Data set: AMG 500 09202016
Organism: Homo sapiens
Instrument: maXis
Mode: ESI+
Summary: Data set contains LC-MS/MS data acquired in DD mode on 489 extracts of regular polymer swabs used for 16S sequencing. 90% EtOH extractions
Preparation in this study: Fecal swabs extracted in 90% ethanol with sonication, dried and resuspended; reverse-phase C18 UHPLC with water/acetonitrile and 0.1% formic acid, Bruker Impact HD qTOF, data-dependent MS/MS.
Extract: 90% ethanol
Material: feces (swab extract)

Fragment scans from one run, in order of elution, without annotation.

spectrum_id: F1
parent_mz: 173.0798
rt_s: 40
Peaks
173.079/100.00,149.943/22.95,131.977/15.06,125.989/14.72,87.043/13.01,
155.976/13.01,128.987/12.67,111.930/12.33,152.951/11.30,167.946/9.93,
130.967/8.56,109.956/6.51,148.974/6.16,134.014/5.48,118.005/4.79

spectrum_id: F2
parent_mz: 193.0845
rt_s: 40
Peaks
193.084/100.00,151.950/57.14,169.959/44.58,155.973/34.28,97.070/30.28,
170.968/30.28,89.063/29.71,107.960/24.57,148.041/24.00,118.000/22.86,
99.048/22.29,169.039/22.29,108.082/20.58,129.973/19.43,123.964/18.29,
94.943/17.71,134.063/17.14,136.952/16.57,153.952/14.28,164.982/12.57,
169.935/12.57,188.063/12.57,182.954/10.29,181.075/6.86

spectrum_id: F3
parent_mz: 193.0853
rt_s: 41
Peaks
169.960/100.00,193.084/46.80,89.059/36.69,181.951/29.78,108.082/28.74,
150.093/28.74,134.057/27.12,123.963/23.94,135.047/19.15,87.046/18.62,
136.956/18.62,107.961/18.09,105.959/15.95,146.058/14.89,153.104/14.89,
175.101/14.89,153.950/13.83,118.940/12.77,151.938/11.17

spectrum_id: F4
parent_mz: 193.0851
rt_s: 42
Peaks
169.962/100.00,181.073/65.34,134.062/54.80,107.959/52.88,136.955/52.88,
151.947/50.96,150.087/50.00,149.087/43.27,135.045/42.31,164.985/42.31,
146.976/33.65,153.947/32.67,174.954/31.71,168.944/27.88,105.063/25.00,
187.965/25.00,108.958/24.04,170.961/24.04,167.957/23.06,119.951/21.15,
146.056/21.15,132.960/20.18

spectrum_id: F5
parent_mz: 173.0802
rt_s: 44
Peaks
173.080/100.00,148.984/29.30,153.956/28.88,125.961/25.10,150.012/23.01,
90.907/20.08,109.103/14.65,154.963/12.13,122.023/10.88,130.963/10.46,
127.038/10.04,102.947/9.63,118.986/9.20,170.030/6.70,126.957/5.44

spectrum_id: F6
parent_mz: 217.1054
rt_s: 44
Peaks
217.108/100.00,151.944/37.18,144.003/22.61,164.911/21.61,198.185/20.61,
175.117/19.09,97.066/17.59,199.070/16.58,146.961/14.07,184.993/12.06,
152.950/9.55,174.950/9.05,152.041/5.53

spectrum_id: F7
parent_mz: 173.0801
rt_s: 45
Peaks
173.079/100.00,150.014/27.51,132.005/15.81,102.970/13.07,149.942/13.07,
90.906/11.72,154.966/9.81,156.070/9.81,167.970/9.54,112.948/9.27,
84.958/8.99,141.957/8.45,99.006/7.09,157.092/7.09,122.021/6.81,
88.077/6.27,131.954/6.27,151.019/5.99,114.067/5.18,108.077/3.54,
148.974/3.54

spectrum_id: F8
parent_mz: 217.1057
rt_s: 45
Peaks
217.108/100.00,131.974/12.19,157.087/11.36,179.918/10.80,191.992/10.53,
119.061/9.97,151.940/9.69,186.940/9.69,129.980/9.14,126.974/8.59,
93.071/8.31,114.983/8.31,193.004/8.03,198.188/7.48,206.894/6.65,
174.958/5.82,193.890/4.43

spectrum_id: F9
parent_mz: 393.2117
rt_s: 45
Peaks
393.211/100.00,347.189/10.10,144.081/3.71,167.037/3.47,329.190/3.22,
323.822/2.74,351.021/2.68,149.021/2.43,153.002/2.31,215.032/2.31,
192.057/2.25,142.048/2.19,188.072/2.19,122.977/2.13,249.082/2.13,
211.073/2.07,228.984/2.07,270.091/2.07,176.011/2.01,210.080/2.01,
227.060/2.01,391.285/2.01,159.011/1.89,316.803/1.89,375.164/1.89,
107.044/1.82,238.918/1.82,255.069/1.76,365.197/1.70,236.956/1.64,
245.043/1.58,325.164/1.58,152.048/1.52,350.022/1.46,190.999/1.40,
348.191/1.40

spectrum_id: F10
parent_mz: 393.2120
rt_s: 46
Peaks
393.212/100.00,149.024/9.47,347.189/4.23,327.170/3.72,284.782/2.87,
330.174/2.82,391.191/2.82,273.182/2.76,254.815/2.59,276.993/2.59,
199.167/2.37,222.848/2.31,391.138/2.31,369.185/2.20,345.192/2.03,
154.009/1.97,269.083/1.97,365.204/1.97,187.006/1.86,347.676/1.86,
285.136/1.80,327.385/1.80,342.686/1.80,163.023/1.75,165.000/1.75,
178.051/1.75,281.171/1.75,255.944/1.69,312.913/1.69,366.210/1.63,
205.948/1.58,180.891/1.52,329.166/1.52,336.178/1.52,148.976/1.46,
218.094/1.46

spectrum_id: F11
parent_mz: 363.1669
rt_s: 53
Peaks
363.162/100.00,339.223/13.31,255.140/12.81,305.154/11.58,342.261/11.08,
265.055/10.84,289.956/10.59,122.926/9.85,246.850/9.36,192.106/9.11,
193.091/9.11,199.164/9.11,223.086/8.37,328.911/7.88,306.166/7.14,
307.771/6.40,319.163/6.40,337.844/6.16,134.930/5.91,345.981/5.91,
204.940/5.66,261.986/5.66,339.843/5.17,336.894/4.43,343.820/3.94

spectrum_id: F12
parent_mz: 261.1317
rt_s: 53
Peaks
261.134/100.00,246.956/11.47,144.105/10.49,213.889/10.16,220.937/9.84,
152.990/9.51,102.944/9.18,110.981/9.18,257.063/8.85,238.924/7.87,
238.950/7.54,259.118/7.54,168.950/4.26

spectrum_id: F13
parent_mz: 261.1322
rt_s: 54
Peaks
261.133/100.00,155.042/16.93,109.102/16.14,133.977/16.14,236.972/15.75,
243.029/15.75,233.994/15.36,169.090/14.56,198.188/14.17,84.936/12.99,
129.106/11.42,184.934/11.02,132.979/10.63,190.958/9.06,129.058/8.66,
196.161/7.87,236.891/7.87

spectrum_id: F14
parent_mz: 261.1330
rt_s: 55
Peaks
261.130/100.00,188.956/23.03,233.017/21.57,189.995/19.12,191.080/18.14,
193.034/16.17,204.945/16.17,186.946/14.22,209.001/13.72,170.941/13.23,
109.934/12.26

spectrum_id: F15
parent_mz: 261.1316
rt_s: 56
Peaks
261.134/100.00,259.117/16.02,172.939/12.60,214.912/9.71,119.083/9.19,
168.925/8.92,178.920/8.92,236.981/8.92,170.960/8.66,113.045/7.87,
165.048/7.87,251.024/6.04,199.173/5.51

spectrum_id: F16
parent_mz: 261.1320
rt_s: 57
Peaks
261.129/100.00,158.103/16.81,155.986/15.97,187.013/15.97,120.083/12.61,
241.896/12.61,234.011/11.77,259.120/11.77,243.043/11.35,213.989/9.66,
189.020/9.24,259.241/9.24,86.102/5.04

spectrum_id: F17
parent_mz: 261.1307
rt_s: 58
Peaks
261.135/100.00,102.945/9.01,259.118/8.54,184.984/7.86,228.068/7.39,
113.055/6.93,95.085/6.01,243.958/5.54,214.926/3.00,188.950/2.77

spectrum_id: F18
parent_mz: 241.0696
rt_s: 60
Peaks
241.070/100.00,181.048/69.14,159.067/30.03,188.925/13.60,223.028/13.04,
217.048/12.46,170.916/11.05,175.008/10.77,89.056/10.48,108.072/10.48,
222.152/10.20,171.071/9.06,216.955/8.50,197.037/8.22,235.030/8.22,
90.063/7.65,211.858/6.52,182.052/6.23,190.900/6.23

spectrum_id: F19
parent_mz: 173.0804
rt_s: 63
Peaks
173.077/100.00,150.014/25.29,131.930/19.36,167.953/17.54,145.987/11.85,
132.000/11.61,107.952/9.56,149.024/9.56,130.968/8.65,122.017/8.43,
140.963/7.97,85.944/7.52,122.064/7.52,138.992/6.15,149.976/6.15,
131.964/5.01,155.975/4.78,150.968/4.33

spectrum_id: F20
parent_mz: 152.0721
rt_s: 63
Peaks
124.041/100.00,107.960/31.32,114.961/18.18,107.930/17.18,146.946/14.14

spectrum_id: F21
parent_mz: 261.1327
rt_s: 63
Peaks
261.133/100.00,138.060/17.18,143.076/10.74,131.966/10.43,137.968/10.13,
259.108/10.13,186.060/9.20,242.840/8.89,114.982/8.59,127.006/7.98,
179.142/7.98,103.039/7.36,169.001/6.75

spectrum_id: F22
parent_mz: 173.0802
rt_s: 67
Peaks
173.081/100.00,149.943/59.81,150.016/39.18,122.018/32.15,137.035/25.63,
129.995/25.12,135.000/18.59,167.953/17.59,155.978/16.58,108.914/16.08,
149.964/15.58,132.961/15.08,117.015/13.56,92.973/11.56,84.960/7.04,
155.069/5.53

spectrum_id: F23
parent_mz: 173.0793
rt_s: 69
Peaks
173.081/100.00,149.943/31.35,84.961/22.88,163.974/15.82,109.961/12.15,
148.980/11.87,150.016/10.45,168.026/9.61,132.005/9.04,136.937/8.76,
112.954/8.47,140.954/7.91,122.018/6.49,115.964/6.21,166.983/4.24

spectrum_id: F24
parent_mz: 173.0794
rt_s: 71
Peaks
173.079/100.00,84.962/12.88,127.009/12.65,155.941/11.47,146.044/9.84,
125.987/9.60,151.968/8.67,113.061/8.43,131.004/8.20,150.981/7.97,
154.969/7.97,162.968/7.97,122.020/7.50,149.943/7.50,155.971/7.26,
167.951/6.79,90.904/6.56,83.928/5.86,149.983/5.15,150.012/4.68

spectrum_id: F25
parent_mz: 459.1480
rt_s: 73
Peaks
241.070/100.00,239.095/22.23,242.071/12.60,181.050/11.17,159.065/9.31,
133.089/7.01,259.083/5.91,199.058/5.48,231.108/5.48,375.296/5.26,
250.079/4.93,175.002/4.60,95.088/4.38,148.124/4.05,233.918/3.94,
244.784/3.94,87.042/3.83,374.856/3.61,251.072/3.50,324.784/3.50,
205.013/3.40,240.091/3.29,288.079/3.29,415.241/3.29,330.064/3.18,
436.979/3.18,262.942/3.07,309.045/2.85,113.962/2.63,401.011/2.63,
239.060/2.52,315.074/2.52,332.851/2.30,423.653/2.30,416.258/2.19,
121.046/2.08

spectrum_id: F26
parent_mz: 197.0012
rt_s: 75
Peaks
173.987/100.00,150.970/25.00,132.960/17.48,174.973/17.48,168.981/15.30,
142.962/9.22,190.987/9.22,192.001/8.98,129.995/8.25,140.042/8.25,
190.951/7.28,182.919/6.79,119.078/6.56,155.979/6.31,88.968/5.58,
151.073/5.34

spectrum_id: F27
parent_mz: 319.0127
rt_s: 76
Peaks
159.068/100.00,104.028/26.10,176.992/18.87,178.042/17.27,177.145/15.66,
250.935/14.45,212.860/14.05,74.952/12.85,248.993/12.85,133.098/12.45,
251.006/10.85,297.048/10.85,164.985/10.44,210.920/10.04,160.067/8.44,
162.134/8.44

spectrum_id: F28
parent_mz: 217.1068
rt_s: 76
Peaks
217.106/100.00,205.936/11.44,184.004/10.63,111.042/10.08,157.927/9.54,
211.998/9.54,99.044/7.63,120.941/7.63,166.985/6.81,128.003/6.27,
149.957/6.27,192.960/6.27

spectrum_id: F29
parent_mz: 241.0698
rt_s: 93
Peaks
241.070/100.00,181.049/52.69,159.068/24.06,197.973/7.53,152.988/6.87,
132.977/6.55,178.979/6.22,181.019/5.56,213.879/5.40,210.998/5.08,
173.918/4.91,177.110/4.75,225.114/4.58,173.079/4.42,194.016/3.93,
151.095/3.60,212.950/3.44,233.950/3.27,239.179/2.29

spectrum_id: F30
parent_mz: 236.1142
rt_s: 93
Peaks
159.069/100.00,203.944/16.85,214.219/13.05,188.933/11.14,186.940/10.05,
131.979/9.51,215.092/9.51,231.941/9.24,213.922/8.15,222.894/7.88,
178.921/7.61,209.017/6.79,211.983/5.98,203.005/4.35

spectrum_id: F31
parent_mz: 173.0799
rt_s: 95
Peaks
173.081/100.00,149.945/37.92,131.930/36.96,84.962/29.86,150.015/20.37,
148.970/18.48,132.005/18.01,109.104/17.54,131.954/17.07,140.027/14.22,
90.904/11.85,137.965/11.38,111.955/5.21

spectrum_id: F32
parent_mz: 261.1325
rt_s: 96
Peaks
261.131/100.00,161.010/19.73,252.951/18.84,223.150/17.93,259.116/17.49,
119.083/16.14,131.976/14.79,239.040/13.00,209.887/12.56,152.932/4.93

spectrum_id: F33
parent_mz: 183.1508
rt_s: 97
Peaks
159.970/100.00,156.140/62.01,131.975/50.63,113.965/46.04,97.970/36.94,
141.960/33.33,183.148/24.38,177.981/13.29,157.142/5.88,115.977/5.20,
114.967/4.38,85.065/4.29,142.958/3.71,163.939/3.47,158.974/3.13,
160.974/2.60,143.972/2.22,112.955/2.17,159.916/2.07

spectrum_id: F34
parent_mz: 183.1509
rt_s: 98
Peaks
159.970/100.00,156.140/89.94,131.975/52.15,141.960/38.33,113.964/37.04,
97.970/35.21,177.982/32.69,183.151/23.54,115.978/11.68,157.139/3.25,
178.990/2.78,136.952/2.66,118.941/2.40,133.988/2.19,149.989/2.15,
154.989/2.15

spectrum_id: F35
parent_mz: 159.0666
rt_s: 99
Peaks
159.065/100.00,146.963/66.85,128.951/62.79,135.948/49.76,153.954/41.21,
125.000/37.18,113.966/33.67,107.950/28.15,114.971/27.64,125.961/27.12,
84.961/25.12,106.993/20.10,132.973/19.09,141.958/19.09,135.933/17.09,
124.969/16.08,97.971/15.58,108.960/15.58,131.971/14.58,125.027/13.56,
100.944/12.56,117.961/12.56,99.043/12.06,115.979/10.05,117.896/9.55,
136.941/5.53

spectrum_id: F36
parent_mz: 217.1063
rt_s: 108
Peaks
217.105/100.00,84.957/17.69,126.975/15.38,192.979/10.77,194.982/10.00,
133.992/9.23,151.939/8.84,167.988/6.54,196.062/4.23

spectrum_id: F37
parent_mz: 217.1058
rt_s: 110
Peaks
217.105/100.00,194.998/12.67,198.211/11.55,133.960/8.22,137.094/8.22,
198.190/7.56,121.967/6.67,150.939/6.67,151.941/5.78,192.970/5.33,
97.063/4.22

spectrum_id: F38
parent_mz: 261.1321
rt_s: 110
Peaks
261.134/100.00,191.112/16.16,138.991/15.78,214.935/13.90,205.926/13.54,
155.979/12.41,204.946/12.41,147.006/11.65,237.948/11.28,259.113/10.53,
257.007/8.27,156.137/7.52,241.909/5.64,168.923/5.26

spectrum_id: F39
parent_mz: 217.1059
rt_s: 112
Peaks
217.105/100.00,97.104/16.39,145.096/13.83,152.966/10.61,119.962/8.36,
148.978/8.36,145.992/6.75

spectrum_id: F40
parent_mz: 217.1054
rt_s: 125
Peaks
217.105/100.00,170.992/13.28,133.925/12.99,90.903/11.58,146.979/11.30,
194.940/9.89,206.959/9.61,151.937/7.91,140.977/4.24,174.970/3.67
